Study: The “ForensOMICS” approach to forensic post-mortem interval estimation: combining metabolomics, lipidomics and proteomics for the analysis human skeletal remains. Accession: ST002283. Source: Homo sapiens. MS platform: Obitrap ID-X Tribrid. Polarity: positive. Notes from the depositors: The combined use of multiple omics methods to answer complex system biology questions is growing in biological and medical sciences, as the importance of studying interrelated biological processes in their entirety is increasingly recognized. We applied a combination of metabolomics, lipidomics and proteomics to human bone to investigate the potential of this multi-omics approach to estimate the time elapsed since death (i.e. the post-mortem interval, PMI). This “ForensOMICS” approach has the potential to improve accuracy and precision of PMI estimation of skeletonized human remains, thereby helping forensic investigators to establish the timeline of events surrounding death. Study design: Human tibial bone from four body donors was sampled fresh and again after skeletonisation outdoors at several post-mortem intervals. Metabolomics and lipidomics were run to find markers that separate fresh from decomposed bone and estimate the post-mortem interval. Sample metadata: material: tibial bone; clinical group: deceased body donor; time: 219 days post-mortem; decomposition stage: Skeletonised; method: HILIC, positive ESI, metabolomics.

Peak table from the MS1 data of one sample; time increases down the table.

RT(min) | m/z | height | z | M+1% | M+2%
14.39 | 130.159 | 2.0e5 | - | - | -
14.39 | 549.917 | 6.1e4 | 2 | 45 | -
14.39 | 356.849 | 5.7e4 | - | - | -
14.39 | 306.871 | 3.6e4 | - | - | -
14.42 | 118.086 | 1.8e5 | - | - | -
14.46 | 118.086 | 2.1e5 | - | - | -
14.48 | 141.958 | 2.2e5 | - | - | -
14.48 | 182.985 | 7.9e4 | - | - | -
14.48 | 159.969 | 3.6e4 | - | - | -
14.58 | 130.159 | 2.0e5 | - | - | -
14.68 | 125.990 | 3.5e4 | - | - | -
14.70 | 130.159 | 2.2e5 | - | - | -
14.71 | 118.086 | 2.1e5 | - | - | -
14.82 | 130.159 | 1.8e5 | - | - | -
14.82 | 118.086 | 1.8e5 | - | - | -
14.86 | 130.159 | 1.9e5 | - | - | -
14.88 | 173.461 | 4.1e4 | - | - | -
14.91 | 118.086 | 1.9e5 | - | - | -
14.93 | 494.811 | 2.1e5 | - | - | -
14.93 | 182.985 | 1.2e5 | - | - | -
14.93 | 113.963 | 6.6e4 | - | - | -
14.93 | 570.711 | 5.8e4 | - | - | -
14.93 | 159.969 | 5.5e4 | - | - | -
14.94 | 471.795 | 1.5e5 | - | - | -
14.94 | 492.816 | 4.5e4 | - | - | -
14.96 | 303.883 | 1.7e5 | - | - | -
14.96 | 453.785 | 5.5e4 | - | - | -
14.96 | 470.811 | 5.4e4 | - | - | -
